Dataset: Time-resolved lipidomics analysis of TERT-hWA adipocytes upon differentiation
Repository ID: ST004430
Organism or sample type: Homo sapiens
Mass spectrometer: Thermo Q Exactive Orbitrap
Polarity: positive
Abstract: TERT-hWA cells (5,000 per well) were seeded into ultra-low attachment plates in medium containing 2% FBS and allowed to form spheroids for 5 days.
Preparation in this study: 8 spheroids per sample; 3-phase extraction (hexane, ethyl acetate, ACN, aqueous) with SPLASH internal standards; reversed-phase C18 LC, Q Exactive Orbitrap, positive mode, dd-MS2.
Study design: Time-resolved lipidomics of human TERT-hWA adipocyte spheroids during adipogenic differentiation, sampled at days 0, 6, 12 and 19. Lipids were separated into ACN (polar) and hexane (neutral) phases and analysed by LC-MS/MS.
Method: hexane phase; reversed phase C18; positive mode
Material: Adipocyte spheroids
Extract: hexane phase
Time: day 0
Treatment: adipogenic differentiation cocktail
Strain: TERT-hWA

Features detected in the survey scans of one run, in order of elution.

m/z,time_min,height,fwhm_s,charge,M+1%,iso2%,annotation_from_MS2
666.6878,13.47,4.5e5,16,1,46,-,
565.5673,13.52,6.7e6,16,1,42,8,C36H73N2O2+
587.5490,13.52,3.7e6,19,1,41,8,
610.6252,13.52,1.8e6,19,1,43,8,
643.5276,13.52,4.1e5,16,1,42,-,
603.5228,13.52,3.0e5,19,1,35,-,
638.5723,13.52,2.9e5,16,1,44,-,C39H76NO5+
617.5123,13.61,3.3e5,19,1,40,-,
818.1895,13.61,2.1e5,16,1,75,61,
529.4626,13.65,6.7e5,16,1,44,-,
698.2560,13.83,7.5e6,13,1,67,48,
538.3817,14.10,2.1e5,13,1,57,-,
832.2411,14.36,2.8e6,13,1,77,64,
647.4594,14.41,5.6e7,13,1,46,11,
429.2409,14.41,8.4e5,235,1,30,6,
701.4097,14.41,4.0e5,19,1,54,-,
685.4366,14.45,4.8e5,30,1,46,12,
647.4026,14.45,3.3e5,16,1,48,-,
647.5039,14.45,3.3e5,11,1,46,-,
780.5933,14.50,1.2e6,13,1,57,16,
785.5482,14.50,7.9e5,13,1,55,15,
808.6247,14.50,6.3e5,13,1,57,18,
801.5226,14.50,6.3e5,13,1,53,21,
351.0997,14.50,2.8e5,446,1,26,-,
317.1154,14.50,2.4e5,440,1,19,-,
544.4736,14.50,2.3e5,13,1,31,-,
868.5887,14.68,6.5e5,13,1,66,20,
873.5439,14.68,4.0e5,13,1,56,-,
778.5782,14.77,4.4e6,13,1,55,-,
783.5333,14.77,1.8e6,13,1,59,-,
806.6093,14.77,1.8e6,13,1,58,-,
799.5073,14.77,1.1e6,13,1,60,-,
761.5517,14.77,2.6e5,16,1,62,24,
772.2750,14.99,3.0e6,13,1,73,57,
593.5991,15.03,1.3e6,19,1,44,9,
638.6571,15.03,3.5e5,21,1,46,-,
615.5809,15.08,7.8e5,19,1,39,8,
670.6122,15.30,2.5e5,13,1,43,-,
906.2608,15.39,1.1e6,16,1,88,75,
572.5052,15.39,2.0e5,13,1,39,-,
644.5964,15.75,2.1e5,16,1,40,-,
798.6256,15.88,5.2e5,13,1,52,-,
803.5804,15.88,3.9e5,13,1,53,-,
751.6247,15.97,2.5e6,16,1,54,16,
773.6065,15.97,1.5e6,16,1,52,15,
796.6826,15.97,8.6e5,16,1,52,17,
733.6139,15.97,4.0e5,16,1,51,-,
846.2938,16.01,6.2e5,13,1,78,67,
778.5779,16.06,3.6e5,13,1,54,-,
799.5074,16.06,3.5e5,13,1,56,-,
783.5335,16.06,2.7e5,13,1,63,-,
980.2799,16.28,1.0e6,13,1,90,83,
529.4627,16.46,5.7e5,19,1,39,-,
669.5441,16.46,4.5e5,19,1,47,10,
664.5886,16.46,2.5e5,19,1,44,-,
393.2991,16.81,3.0e5,446,-,-,-,
672.6276,16.94,4.6e5,13,1,48,-,
650.6457,16.94,3.4e5,13,1,45,-,Cer 42:1;O2; C42H83NO3 [M+H]+
737.5740,16.99,2.2e5,13,1,49,-,
1054.2981,17.12,1.2e6,13,1,95,93,
836.6562,17.12,3.8e5,13,1,74,-,
926.6669,17.21,1.0e7,13,1,71,24,
931.6219,17.21,6.7e6,13,1,70,24,
947.5957,17.21,3.6e6,13,1,66,29,
954.6977,17.21,3.4e6,13,1,68,25,
940.6821,17.21,3.5e5,13,1,67,26,
1010.7608,17.21,2.3e5,13,1,73,-,
1012.6953,17.39,3.1e5,13,1,75,32,
982.7296,17.66,2.4e5,22,1,74,29,
1128.3180,17.92,1.1e6,13,1,110,102,
982.7299,18.45,6.4e5,19,1,71,26,
982.7300,18.95,4.2e5,16,1,67,-,
1072.7407,19.12,1.9e6,16,1,76,34,
1077.6958,19.12,6.4e5,13,1,79,30,
1093.6698,19.12,3.5e5,13,1,74,31,
1100.7711,19.12,3.5e5,13,1,83,34,
731.5983,19.17,3.8e5,13,1,54,-,
1128.8040,19.30,2.3e5,16,1,92,-,
1130.8188,19.39,7.6e5,13,1,84,36,
898.7881,19.65,2.3e5,21,1,55,-,
700.6284,19.65,2.1e5,19,1,49,-,
255.0590,20.23,3.3e5,205,-,-,-,
924.8027,20.36,3.0e5,19,1,62,-,TG 56:6; C59H102O6 [M+NH4]+
714.6195,20.36,2.7e5,16,1,53,-,CE 22:6; C49H76O2 [M+NH4]+
905.7572,20.58,2.9e5,16,1,62,20,
900.8016,20.63,6.6e5,21,1,62,20,
848.7701,20.63,5.4e5,35,1,56,19,TG 50:2; C53H98O6 [M+NH4]+
857.8291,20.67,4.7e6,16,1,60,17,
902.7414,20.67,6.6e5,16,1,58,18,
570.5473,20.67,6.5e5,16,1,43,-,
899.8766,20.67,5.7e5,16,1,59,19,
885.8605,20.67,4.6e5,16,1,63,20,
829.8642,20.67,4.2e5,16,1,47,-,
871.8467,20.67,3.6e5,16,1,66,-,
856.8234,20.67,3.3e5,16,-,-,-,
849.7207,20.67,3.1e5,19,-,-,-,
829.9042,20.67,2.3e5,13,1,62,-,
829.7988,20.72,9.2e7,16,1,55,16,
834.7534,20.72,2.3e7,19,1,56,16,
828.7925,20.72,5.8e6,16,-,-,-,
